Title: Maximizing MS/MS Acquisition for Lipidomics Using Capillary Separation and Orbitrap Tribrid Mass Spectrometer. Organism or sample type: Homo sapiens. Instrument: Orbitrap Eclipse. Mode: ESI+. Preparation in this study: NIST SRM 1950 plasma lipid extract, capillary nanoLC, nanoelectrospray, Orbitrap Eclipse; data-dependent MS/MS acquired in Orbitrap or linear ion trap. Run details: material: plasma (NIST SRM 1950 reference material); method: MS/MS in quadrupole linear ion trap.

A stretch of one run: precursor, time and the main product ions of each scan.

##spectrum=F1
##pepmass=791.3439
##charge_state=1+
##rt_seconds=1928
No.;Peak m/z;Height (%)
1;184.0400;100
2;264.2931;15
3;314.3790;14
4;315.3400;27
5;609.4780;4
6;651.5900;6
7;733.5340;11
8;775.4060;10

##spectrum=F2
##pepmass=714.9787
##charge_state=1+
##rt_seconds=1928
No.;Peak m/z;Height (%)
1;355.6600;40
2;356.0420;18
3;383.6920;62
4;384.1360;33
5;397.7260;16
6;398.7800;34
7;424.8400;16
8;425.8490;88
9;440.9691;17
10;467.8380;69
11;482.7390;20
12;483.0930;22
13;494.8791;22
14;510.0490;100
15;513.8200;43
16;514.8890;14
17;535.9710;21
18;541.9970;54
19;563.8630;18
20;578.0110;71
21;590.8540;34
22;605.0920;59

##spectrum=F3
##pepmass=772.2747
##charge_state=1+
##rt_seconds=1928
No.;Peak m/z;Height (%)
1;146.9921;42
2;148.9951;27
3;167.0220;30
4;184.0860;44
5;221.0771;56
6;222.1100;41
7;225.0660;62
8;226.0160;32
9;226.9731;34
10;239.0990;70
11;240.0520;53
12;241.1160;31
13;296.1490;26
14;297.0750;26
15;299.0100;35
16;301.0390;31
17;314.3091;66
18;467.8030;26
19;509.9430;46
20;570.5671;35
21;592.5830;100
22;716.5411;45

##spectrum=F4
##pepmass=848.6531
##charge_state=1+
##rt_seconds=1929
No.;Peak m/z;Height (%)
1;85.9850;12
2;147.0710;4
3;184.0560;100
4;665.4771;12
5;789.6191;19

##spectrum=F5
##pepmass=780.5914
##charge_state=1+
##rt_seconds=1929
No.;Peak m/z;Height (%)
1;86.0051;18
2;146.9990;42
3;184.1190;55
4;465.1880;4
5;575.5991;30
6;597.5440;100
7;721.5760;47

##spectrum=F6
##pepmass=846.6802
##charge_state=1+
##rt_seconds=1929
No.;Peak m/z;Height (%)
1;86.0420;14
2;147.0230;9
3;149.0050;5
4;184.0350;100
5;221.1320;5
6;242.9400;6
7;282.3531;10
8;286.2400;6
9;306.3600;6
10;444.1740;6
11;465.4540;5
12;475.9340;4
13;534.1600;5
14;551.5400;4
15;648.5641;6
16;663.5150;38
17;666.7360;20
18;705.8760;4
19;750.0231;6
20;765.8460;4
21;786.3651;4
22;787.5320;25

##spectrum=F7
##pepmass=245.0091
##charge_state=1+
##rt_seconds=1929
No.;Peak m/z;Height (%)
1;54.9850;5
2;68.9830;47
3;72.9770;9
4;83.0800;6
5;97.1190;12
6;98.9861;5
7;115.0551;100
8;162.0070;12
9;169.0800;4
10;218.0190;13

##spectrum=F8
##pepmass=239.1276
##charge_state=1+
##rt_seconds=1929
No.;Peak m/z;Height (%)
1;44.9180;53
2;55.0451;19
3;57.0800;59
4;58.9911;10
5;68.9671;12
6;70.9300;17
7;73.0130;43
8;80.9451;17
9;82.9540;17
10;91.0660;82
11;95.0600;31
12;104.9541;51
13;109.1260;26
14;119.0480;26
15;123.1210;19
16;133.0250;16
17;150.9771;18
18;155.0770;12
19;163.0041;13
20;183.0530;13
21;193.0971;14
22;221.0810;100

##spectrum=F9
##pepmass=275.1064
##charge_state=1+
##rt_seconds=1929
No.;Peak m/z;Height (%)
1;57.0691;15
2;70.9660;13
3;80.9200;13
4;95.0720;26
5;105.1310;100
6;109.0031;19
7;111.1490;12
8;121.1070;11
9;123.0930;45
10;132.9730;8
11;135.1701;8
12;137.1401;12
13;147.1550;12
14;149.1200;19
15;158.9930;9
16;164.9760;25
17;174.9650;7
18;189.1310;8
19;196.9800;49
20;201.1150;7
21;219.1390;9
22;257.2220;45

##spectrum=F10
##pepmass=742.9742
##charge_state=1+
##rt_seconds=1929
No.;Peak m/z;Height (%)
1;184.1600;53
2;383.7420;12
3;411.7981;21
4;425.9220;9
5;426.8510;22
6;440.8361;11
7;453.8480;38
8;467.9510;8
9;468.9150;35
10;482.7770;9
11;483.5390;8
12;495.6060;13
13;496.0110;32
14;509.8410;10
15;510.8130;61
16;524.8710;17
17;536.2761;7
18;537.9291;97
19;577.8930;16
20;618.9990;10
21;619.8600;100
22;700.8970;10

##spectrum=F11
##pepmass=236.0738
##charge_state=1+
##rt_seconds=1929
No.;Peak m/z;Height (%)
1;55.9450;22
2;56.9950;81
3;57.9800;26
4;74.0800;6
5;95.0520;42
6;101.9950;11
7;104.0551;31
8;105.0670;10
9;107.0320;6
10;109.0130;6
11;120.9850;7
12;133.0550;25
13;135.0221;13
14;140.9420;60
15;143.1130;10
16;151.9670;6
17;159.0020;7
18;162.0641;5
19;171.0011;9
20;179.0581;14
21;180.0781;52
22;219.0390;100

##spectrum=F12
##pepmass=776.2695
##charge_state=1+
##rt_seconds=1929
No.;Peak m/z;Height (%)
1;148.9691;35
2;221.1240;60
3;222.1360;40
4;223.1320;48
5;225.0600;64
6;227.0570;60
7;239.0080;79
8;240.1110;49
9;241.0811;58
10;297.0681;37
11;299.0450;39
12;301.1041;51
13;384.8330;48
14;426.8351;52
15;468.8860;47
16;483.8800;33
17;510.9480;100
18;514.8890;41
19;542.9301;47
20;578.9841;51
21;605.9780;40
22;716.0311;58

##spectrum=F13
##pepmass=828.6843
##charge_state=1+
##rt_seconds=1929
No.;Peak m/z;Height (%)
1;86.0911;5
2;184.0811;100
3;185.0350;11
4;646.5790;13

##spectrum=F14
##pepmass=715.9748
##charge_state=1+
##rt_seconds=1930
No.;Peak m/z;Height (%)
1;358.7440;25
2;384.8270;17
3;386.8030;70
4;400.8181;23
5;401.6800;39
6;427.8730;27
7;428.8200;93
8;442.7340;19
9;443.8231;37
10;470.8091;56
11;484.7150;18
12;485.8560;41
13;511.7740;25
14;513.0161;100
15;516.8470;39
16;523.8801;31
17;544.9310;50
18;551.7900;16
19;566.9420;25
20;580.9130;82
21;593.8350;22
22;608.0280;80

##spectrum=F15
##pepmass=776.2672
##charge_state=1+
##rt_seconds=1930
No.;Peak m/z;Height (%)
1;148.9151;34
2;221.1241;54
3;222.1760;42
4;223.1010;47
5;225.0710;71
6;226.0020;37
7;227.0290;70
8;239.1060;60
9;240.1000;50
10;241.0430;84
11;297.0790;45
12;299.0500;35
13;301.0370;54
14;385.7120;45
15;427.7960;55
16;469.9301;49
17;511.8960;100
18;515.8380;51
19;543.8671;59
20;579.8840;54
21;607.0181;34
22;716.9700;52

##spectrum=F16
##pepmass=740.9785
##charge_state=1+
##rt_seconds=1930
No.;Peak m/z;Height (%)
1;184.0260;100
2;184.7790;12
3;185.1421;26
4;186.0970;22
5;221.0300;8
6;239.1111;14
7;312.8221;8
8;424.6811;17
9;438.4850;8
10;451.8811;12
11;453.4141;8
12;457.0070;7
13;466.7381;13
14;467.5030;14
15;493.7630;15
16;508.0110;9
17;509.1470;10
18;522.7861;10
19;535.9190;42
20;575.9210;19
21;588.8970;7
22;617.9320;28

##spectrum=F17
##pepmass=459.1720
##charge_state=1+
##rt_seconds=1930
No.;Peak m/z;Height (%)
1;72.9670;12
2;81.0510;8
3;83.0120;7
4;90.9930;18
5;149.0170;37
6;150.0570;25
7;158.9540;78
8;166.9900;39
9;168.1760;15
10;221.0810;48
11;222.0830;31
12;224.9760;43
13;226.1000;48
14;227.0030;10
15;239.1140;43
16;240.1260;39
17;295.9770;21
18;298.9500;38
19;299.9920;58
20;370.0840;8
21;382.1851;14
22;383.2880;100

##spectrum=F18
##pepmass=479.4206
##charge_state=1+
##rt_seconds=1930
No.;Peak m/z;Height (%)
1;68.9110;6
2;88.0950;23
3;123.1351;7
4;142.0311;100
5;149.0530;7
6;150.9760;7
7;167.0560;11
8;169.1300;7
9;221.9551;9
10;223.0360;8
11;226.0490;13
12;227.0791;17
13;238.9370;7
14;284.0670;6
15;296.2020;6
16;296.8351;8
17;299.0221;7
18;301.0681;11
19;372.1810;18
20;408.0080;6
21;419.2531;7
22;461.4451;13

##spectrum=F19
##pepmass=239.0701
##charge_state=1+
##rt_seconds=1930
No.;Peak m/z;Height (%)
1;57.0340;55
2;67.0161;10
3;69.0930;10
4;71.0360;16
5;73.0021;53
6;81.0350;18
7;84.9870;11
8;89.0301;36
9;91.0520;77
10;95.0901;22
11;104.9290;52
12;109.0431;24
13;111.0020;10
14;119.1580;22
15;122.9660;22
16;133.0181;19
17;137.0440;13
18;149.0961;9
19;163.0220;14
20;164.9980;16
21;197.0960;12
22;221.1430;100

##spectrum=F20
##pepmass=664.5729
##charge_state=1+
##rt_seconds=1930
No.;Peak m/z;Height (%)
1;439.2660;6
2;440.2050;11
3;495.3290;39
4;496.3330;100
5;551.3110;22
6;552.4100;94
7;607.4060;6
8;608.4280;55
9;622.8851;5
10;647.6061;8

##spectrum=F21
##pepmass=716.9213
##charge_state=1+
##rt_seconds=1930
No.;Peak m/z;Height (%)
1;356.6740;13
2;357.6620;20
3;372.7680;10
4;384.6920;36
5;385.7810;69
6;426.7720;34
7;427.7401;77
8;441.8150;15
9;442.8400;34
10;469.0321;13
11;469.8621;77
12;484.8300;35
13;511.9800;100
14;515.8050;32
15;516.7690;13
16;522.8630;20
17;543.8441;44
18;564.8950;19
19;565.8121;22
20;579.8431;57
21;593.0150;24
22;606.9641;63

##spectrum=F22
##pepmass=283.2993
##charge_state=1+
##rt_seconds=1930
No.;Peak m/z;Height (%)
1;54.9561;10
2;88.0780;38
3;142.0580;100

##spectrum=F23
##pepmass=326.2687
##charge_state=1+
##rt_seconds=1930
No.;Peak m/z;Height (%)
1;56.9691;42
2;58.9631;100
3;61.9740;21
4;69.0880;8
5;71.0300;24
6;81.0380;9
7;85.0750;15
8;87.9621;43
9;88.9840;9
10;95.1070;16
11;117.0030;15
12;121.0190;37
13;142.0080;14
14;164.8841;10
15;179.0310;8
16;183.0920;25
17;193.2251;8
18;231.8221;9
19;242.0030;76
20;266.0810;11
21;308.2621;10
22;309.1511;8

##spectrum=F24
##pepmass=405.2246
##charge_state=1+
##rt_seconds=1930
No.;Peak m/z;Height (%)
1;56.9930;35
2;71.0090;52
3;81.0020;26
4;102.1030;30
5;148.9450;100
6;184.1390;31
7;202.0951;29
8;223.1730;33
9;224.1101;32
10;225.0670;30
11;225.8581;19
12;226.1620;21
13;227.0661;70
14;227.9640;74
15;239.2941;22
16;239.9320;29
17;285.2470;20
18;298.1671;35
19;300.0251;20
20;302.2031;25
21;363.2980;47
22;387.3200;34

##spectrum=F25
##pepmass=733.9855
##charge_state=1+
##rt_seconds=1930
No.;Peak m/z;Height (%)
1;85.9760;7
2;184.0820;100
3;185.1900;14
4;384.8351;21
5;426.8940;23
6;441.0560;9
7;442.0930;9
8;468.7201;13
9;483.7660;14
10;498.3460;7
11;510.8200;22
12;514.8571;28
13;540.8710;6
14;541.7690;5
15;542.9010;23
16;564.9510;6
17;606.0280;17
18;610.9860;6
19;624.7890;5
20;674.1761;8
21;715.8250;10
22;723.1960;12

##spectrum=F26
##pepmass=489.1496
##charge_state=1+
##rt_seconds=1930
No.;Peak m/z;Height (%)
1;73.0730;19
2;74.0600;21
3;91.0100;14
4;105.0240;100
5;119.0310;30
6;123.0611;43
7;127.0911;14
8;149.0700;15
9;167.1421;16
10;196.9760;13
11;253.1570;24
12;254.9851;15
13;320.9710;27
14;328.3441;24
15;359.0641;20
16;377.0490;21
17;377.8651;14
18;400.8950;67
19;401.2800;26
20;411.2650;40
21;412.0310;12
22;418.9270;93

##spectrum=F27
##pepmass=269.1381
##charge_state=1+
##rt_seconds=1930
No.;Peak m/z;Height (%)
1;55.9010;8
2;56.9841;63
3;57.9860;10
4;68.9270;11
5;70.9900;24
6;72.0320;7
7;81.0030;11
8;85.0320;24
9;85.9750;5
10;88.0020;7
11;95.9361;6
12;99.0041;100
13;99.9990;40
14;108.8730;5
15;123.0171;8
16;127.8290;5
17;142.0701;8
18;158.0170;18
19;159.8201;6
20;192.2011;5
21;199.9700;7
22;228.1980;6

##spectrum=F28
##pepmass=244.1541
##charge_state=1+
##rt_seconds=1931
No.;Peak m/z;Height (%)
1;54.9790;100
2;57.0211;8
3;58.0740;4
4;68.9280;7
5;73.0141;38
6;97.0640;4
7;102.9541;4
8;112.0411;9
9;121.0790;8
10;129.9581;10
11;159.9621;26
12;162.1560;5
13;188.0081;7
14;215.9630;10
15;226.0820;4
16;233.9321;5

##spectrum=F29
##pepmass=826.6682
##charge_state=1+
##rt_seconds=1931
No.;Peak m/z;Height (%)
1;86.0240;7
2;184.0300;100
3;184.9720;4
4;643.5681;7
5;767.6050;14

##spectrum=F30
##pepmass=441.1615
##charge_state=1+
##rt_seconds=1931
No.;Peak m/z;Height (%)
1;56.9490;21
2;58.9360;81
3;84.9001;23
4;95.0241;32
5;99.0531;100
6;100.0910;27
7;113.1440;18
8;116.9681;38
9;123.1400;21
10;135.8530;18
11;158.9861;41
12;171.1400;26
13;330.1230;20
14;353.1200;47
15;356.9150;18
16;357.6541;87
17;371.9550;69
18;372.3351;19
19;382.2470;33
20;389.0591;19
21;389.3870;20
22;399.6600;20

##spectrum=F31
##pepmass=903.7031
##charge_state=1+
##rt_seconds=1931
No.;Peak m/z;Height (%)
1;86.1170;7
2;184.0051;100
3;185.0140;12
4;720.6860;5
5;903.7001;12

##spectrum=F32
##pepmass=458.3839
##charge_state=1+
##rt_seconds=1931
No.;Peak m/z;Height (%)
1;70.9181;8
2;84.0781;6
3;88.1180;19
4;89.0560;6
5;109.0970;14
6;123.1581;10
7;127.0920;100
8;153.0420;13
9;164.9341;9
10;171.2120;6
11;181.0940;37
12;199.1400;17
13;203.0730;45
14;212.9190;6
15;270.0891;6
16;308.2640;62
17;315.1060;13
18;329.6770;6
19;356.7550;16
20;369.3961;7
21;402.4030;8
22;423.3160;7

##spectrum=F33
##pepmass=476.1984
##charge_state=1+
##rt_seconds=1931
No.;Peak m/z;Height (%)
1;81.0341;7
2;87.9530;18
3;141.9711;100
4;149.0000;18
5;151.0210;7
6;166.9871;22
7;167.9890;11
8;221.0140;15
9;222.0871;11
10;223.2700;7
11;225.0321;10
12;225.9770;11
13;228.0051;7
14;240.0650;13
15;241.2000;11
16;284.3300;17
17;296.1530;12
18;297.1211;11
19;298.0821;15
20;301.0460;12
21;301.9630;6
22;372.1720;22

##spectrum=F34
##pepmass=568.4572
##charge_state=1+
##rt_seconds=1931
No.;Peak m/z;Height (%)
1;89.0120;4
2;111.0531;7
3;123.1370;25
4;183.9691;7
5;284.7320;6
6;295.1100;7
7;297.2971;7
8;311.1721;17
9;314.3270;5
10;368.0331;6
11;368.4090;100
12;467.8170;5
13;515.5790;7
14;550.1210;5
15;550.7970;7

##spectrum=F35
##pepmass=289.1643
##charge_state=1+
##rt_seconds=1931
No.;Peak m/z;Height (%)
1;57.0110;16
2;71.1021;20
3;85.0061;49
4;89.0180;16
5;95.0860;17
6;97.0160;15
7;99.0740;100
8;105.0660;17
9;107.0890;16
10;109.0741;18
11;121.0260;42
12;123.0571;27
13;124.9360;18
14;133.0880;14
15;135.1300;22
16;145.1831;14
17;161.0381;13
18;173.0300;18
19;215.1410;14
20;229.0961;39
21;233.0901;19
22;271.1560;98

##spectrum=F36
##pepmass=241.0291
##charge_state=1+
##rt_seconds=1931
No.;Peak m/z;Height (%)
1;56.9590;100
2;68.9570;76
3;72.9970;20
4;81.0591;31
5;83.0320;45
6;85.0830;32
7;91.0760;17
8;93.0430;23
9;97.0630;54
10;100.0820;29
11;105.0260;44
12;113.0480;22
13;114.1040;26
14;121.0411;23
15;125.0520;30
16;129.0491;21
17;149.1431;18
18;157.0540;17
19;185.0930;49
20;199.1090;42
21;213.0410;19
22;223.0400;45

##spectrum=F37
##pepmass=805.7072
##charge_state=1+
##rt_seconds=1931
No.;Peak m/z;Height (%)
1;146.9310;24
2;184.1140;44
3;185.0690;11
4;186.0320;5
5;313.1901;4
6;496.2990;6
7;552.3640;7
8;600.5970;7
9;608.4190;6
10;621.5190;14
11;622.0010;4
12;622.5811;100
13;746.6320;41

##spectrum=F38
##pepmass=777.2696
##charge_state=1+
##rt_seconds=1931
No.;Peak m/z;Height (%)
1;148.9751;40
2;167.0180;32
3;221.1391;39
4;222.1270;40
5;223.0511;75
6;223.9940;35
7;225.0641;78
8;226.0910;39
9;227.0461;88
10;228.0430;34
11;229.0200;31
12;239.0920;69
13;240.0870;56
14;241.0441;100
15;242.0361;53
16;243.1010;40
17;297.1380;50
18;298.9861;63
19;300.9810;55
20;301.9970;35
21;371.1170;30
22;512.9290;56

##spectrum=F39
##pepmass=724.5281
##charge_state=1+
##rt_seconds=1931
No.;Peak m/z;Height (%)
1;81.1061;46
2;97.1030;35
3;107.0931;19
4;109.1061;36
5;133.0240;26
6;147.0031;97
7;175.0560;19
8;203.1880;23
9;361.2080;100
10;361.6530;23
11;364.1720;26
12;394.4470;39
13;441.2360;21
14;541.4380;57
15;578.5190;52
16;599.2660;22
17;600.5580;81
18;608.3940;18
19;612.4850;38
20;665.4720;29
21;668.6660;45
22;706.5960;27

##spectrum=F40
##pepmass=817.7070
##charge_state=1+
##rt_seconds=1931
No.;Peak m/z;Height (%)
1;86.0290;5
2;184.1100;100
3;185.1131;22
4;186.0051;9
5;758.5660;15

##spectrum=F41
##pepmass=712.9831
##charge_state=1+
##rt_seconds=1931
No.;Peak m/z;Height (%)
1;381.8350;96
2;396.7211;17
3;397.3140;16
4;398.0080;28
5;423.7480;62
6;438.8780;36
7;439.4680;23
8;453.6700;22
9;465.8490;100
10;480.7800;13
11;497.1310;18
12;507.9630;91
13;511.7691;24
14;512.6850;13
15;519.8320;12
16;540.0001;38
17;574.7960;13
18;575.6370;17
19;576.0270;82
20;588.9780;52
21;602.9581;33
22;677.6730;19

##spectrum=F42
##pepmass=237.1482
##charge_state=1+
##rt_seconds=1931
No.;Peak m/z;Height (%)
1;55.0781;38
2;56.9711;54
3;66.9820;44
4;69.0030;44
5;80.9890;71
6;83.1200;29
7;93.0870;34
8;94.9741;100
9;105.0100;48
10;109.0290;47
11;110.9861;45
12;119.0390;37
13;121.1480;42
14;134.9800;54
15;149.0751;48
16;159.0360;36
17;161.1140;46
18;191.0850;33
19;195.0591;34
20;219.0940;49
21;219.7980;73
22;220.1891;55

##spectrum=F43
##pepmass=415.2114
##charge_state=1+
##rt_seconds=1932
No.;Peak m/z;Height (%)
1;70.9750;4
2;73.0670;8
3;74.0250;7
4;85.0630;4
5;91.0530;8
6;111.0020;4
7;119.0110;100
8;120.0981;63
9;129.1150;9
10;345.9571;17

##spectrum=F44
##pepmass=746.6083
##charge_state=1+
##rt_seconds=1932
No.;Peak m/z;Height (%)
1;86.1220;5
2;146.9420;7
3;184.0520;100
4;185.0600;20
5;286.2220;7
6;287.1090;4
7;606.5000;6
8;623.6050;15

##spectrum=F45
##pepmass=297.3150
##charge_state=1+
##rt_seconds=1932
No.;Peak m/z;Height (%)
1;54.9790;33
2;57.0090;41
3;69.0320;24
4;71.0521;18
5;73.0091;30
6;82.8870;13
7;85.1190;16
8;91.1120;23
9;93.0921;19
10;95.0300;12
11;111.0580;15
12;121.0450;9
13;133.0251;9
14;137.1620;9
15;139.1350;9
16;225.0640;42
17;226.0040;18
18;227.0310;100
19;229.0871;16
20;281.1300;19
21;282.9160;20
22;283.3040;12

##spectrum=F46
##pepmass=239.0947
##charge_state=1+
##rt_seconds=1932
No.;Peak m/z;Height (%)
1;42.9740;23
2;44.9170;19
3;56.9640;45
4;73.0541;48
5;83.0740;19
6;91.0490;41
7;92.0720;22
8;95.0750;34
9;96.9210;20
10;104.9860;16
11;106.0560;15
12;110.9830;18
13;112.9880;15
14;124.9421;34
15;139.0361;21
16;140.0771;17
17;152.0370;20
18;164.1751;20
19;165.9850;15
20;183.9871;15
21;193.9400;15
22;221.9741;100

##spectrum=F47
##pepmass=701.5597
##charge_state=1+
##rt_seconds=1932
No.;Peak m/z;Height (%)
1;184.1150;100
2;185.0530;19
3;227.0430;6
4;238.9111;7
5;339.3420;5
6;578.5731;5

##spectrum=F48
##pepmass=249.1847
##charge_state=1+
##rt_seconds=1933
No.;Peak m/z;Height (%)
1;58.9380;34
2;79.0711;27
3;81.0540;54
4;84.0570;19
5;95.0980;18
6;98.8911;22
7;101.0870;41
8;105.0730;37
9;109.0990;19
10;117.9570;16
11;149.9530;20
12;162.0580;28
13;164.0520;21
14;171.1761;17
15;172.9561;14
16;193.1610;21
17;193.9901;41
18;204.0691;28
19;208.1671;25
20;222.2000;24
21;223.7440;29
22;232.0511;100

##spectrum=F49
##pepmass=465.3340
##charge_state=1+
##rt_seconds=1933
No.;Peak m/z;Height (%)
1;56.8890;12
2;71.0230;18
3;72.9061;14
4;80.9901;13
5;91.0570;14
6;97.1060;8
7;125.0540;10
8;149.0780;20
9;150.9910;8
10;171.0070;12
11;225.1570;11
12;226.9161;7
13;283.0750;8
14;300.7961;8
15;343.1340;11
16;343.9160;16
17;360.0401;29
18;360.9911;27
19;361.9760;100
20;429.4861;10
21;432.0461;60
22;447.3750;11

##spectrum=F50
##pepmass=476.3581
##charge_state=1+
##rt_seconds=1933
No.;Peak m/z;Height (%)
1;72.9641;13
2;91.0400;8
3;117.0471;7
4;148.9870;56
5;166.9960;42
6;221.1071;74
7;225.0251;89
8;226.9881;14
9;239.1131;100
10;281.0320;15
11;285.0160;5
12;295.0920;64
13;299.0480;80
14;313.1410;14
15;339.2310;6
16;355.0440;12
17;369.1390;73
18;381.3451;25

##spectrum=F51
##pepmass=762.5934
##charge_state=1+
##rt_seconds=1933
No.;Peak m/z;Height (%)
1;184.0491;100
2;185.0571;24
3;185.9951;10

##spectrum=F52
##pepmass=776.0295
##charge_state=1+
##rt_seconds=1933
No.;Peak m/z;Height (%)
1;149.1781;45
2;167.1840;34
3;221.2280;81
4;222.1850;50
5;223.1710;40
6;225.1850;73
7;226.1770;43
8;227.1530;50
9;239.1280;100
10;240.1500;69
11;241.1091;50
12;295.1950;38
13;296.1730;35
14;297.1780;31
15;299.0650;52
16;300.0490;45
17;301.0550;41
18;302.0860;19
19;369.1390;19
20;370.1520;27
21;371.1290;25
22;372.1420;19

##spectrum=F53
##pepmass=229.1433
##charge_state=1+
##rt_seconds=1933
No.;Peak m/z;Height (%)
1;55.0641;48
2;56.9940;20
3;67.0520;21
4;69.0520;76
5;73.0510;17
6;81.0260;17
7;83.0291;24
8;88.0510;48
9;95.1220;43
10;97.0700;19
11;100.1190;100
12;101.0501;21
13;108.0090;41
14;109.0361;28
15;111.0541;16
16;114.1550;38
17;115.0100;28
18;145.1291;15
19;150.9740;25
20;168.9351;15
21;173.1200;15
22;211.2040;19

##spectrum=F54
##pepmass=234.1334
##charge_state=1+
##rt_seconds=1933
No.;Peak m/z;Height (%)
1;44.9421;22
2;54.9440;17
3;57.0081;14
4;83.0730;15
5;89.0350;11
6;111.1000;64
7;129.1320;12
8;147.0490;5
9;154.9910;70
10;173.1160;87
11;199.1770;6
12;205.8910;6
13;217.1320;100

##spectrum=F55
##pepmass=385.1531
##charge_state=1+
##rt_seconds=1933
No.;Peak m/z;Height (%)
1;73.0780;19
2;90.9510;16
3;148.9700;40
4;150.9511;21
5;166.9820;27
6;169.0410;12
7;221.0501;24
8;223.1490;38
9;225.0480;61
10;226.1130;28
11;226.9760;100
12;228.9680;14
13;239.0710;29
14;240.0081;16
15;241.0050;48
16;281.0520;9
17;298.0240;11
18;298.8880;17
19;299.2060;24
20;301.0380;32
21;331.1270;20
22;358.7831;17

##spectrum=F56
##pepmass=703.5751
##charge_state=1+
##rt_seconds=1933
No.;Peak m/z;Height (%)
1;183.9510;100
2;185.0490;20
3;186.0050;6

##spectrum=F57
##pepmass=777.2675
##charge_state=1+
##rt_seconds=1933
No.;Peak m/z;Height (%)
1;149.0560;33
2;221.0340;34
3;222.0420;38
4;223.1150;59
5;224.0540;28
6;225.0771;58
7;226.0170;34
8;226.9810;79
9;228.0551;28
10;229.0590;39
11;239.0701;38
12;240.0890;50
13;241.0260;100
14;242.0811;44
15;243.0630;41
16;296.9970;21
17;298.1390;27
18;300.0860;30
19;301.0551;45
20;302.0710;37
21;302.9700;36
22;373.1130;28

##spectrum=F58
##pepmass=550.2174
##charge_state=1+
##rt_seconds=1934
No.;Peak m/z;Height (%)
1;148.9900;6
2;150.9610;5
3;221.1410;10
4;222.1111;13
5;223.0140;8
6;224.9870;8
7;226.0751;6
8;227.0170;7
9;239.1070;13
10;240.0690;14
11;241.2610;9
12;242.0770;4
13;296.1600;7
14;301.0170;5
15;356.7560;30
16;372.0511;6
17;384.8020;100
18;426.8160;62
19;468.9530;39
20;497.3910;16
21;510.9190;15

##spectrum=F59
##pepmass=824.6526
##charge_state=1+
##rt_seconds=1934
No.;Peak m/z;Height (%)
1;86.0540;7
2;146.9510;6
3;183.9860;100
4;185.0880;11
5;641.5781;6
6;642.6680;29
7;766.6290;28

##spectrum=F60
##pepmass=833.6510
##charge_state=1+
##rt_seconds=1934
No.;Peak m/z;Height (%)
1;146.9201;13
2;184.0840;53
3;185.0510;6
4;628.5840;6
5;649.5571;9
6;650.5640;100
7;653.6580;4
8;774.6221;40

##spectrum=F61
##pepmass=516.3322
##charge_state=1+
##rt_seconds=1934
No.;Peak m/z;Height (%)
1;88.1011;6
2;102.1390;100
3;117.0190;5
4;119.1190;21
5;120.9861;4
6;127.0800;10
7;146.9320;4
8;158.9920;4
9;227.1340;4
10;327.1930;7
11;355.3740;67
12;378.1511;5
13;404.2860;4
14;415.1871;8
15;453.4050;5
16;460.1701;13
17;481.2670;4

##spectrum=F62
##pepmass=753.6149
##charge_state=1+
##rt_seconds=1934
No.;Peak m/z;Height (%)
1;86.1111;4
2;149.0130;7
3;166.9590;5
4;184.0621;100
5;185.0670;26
6;186.0470;12
7;221.0661;12
8;225.0641;15
9;239.0681;14
10;299.1130;10
11;570.5571;12

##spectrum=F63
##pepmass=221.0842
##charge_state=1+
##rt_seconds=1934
No.;Peak m/z;Height (%)
1;56.9380;5
2;73.0110;24
3;75.0411;11
4;91.0100;24
5;92.9790;14
6;121.0140;5
7;149.0361;100
8;208.9730;9
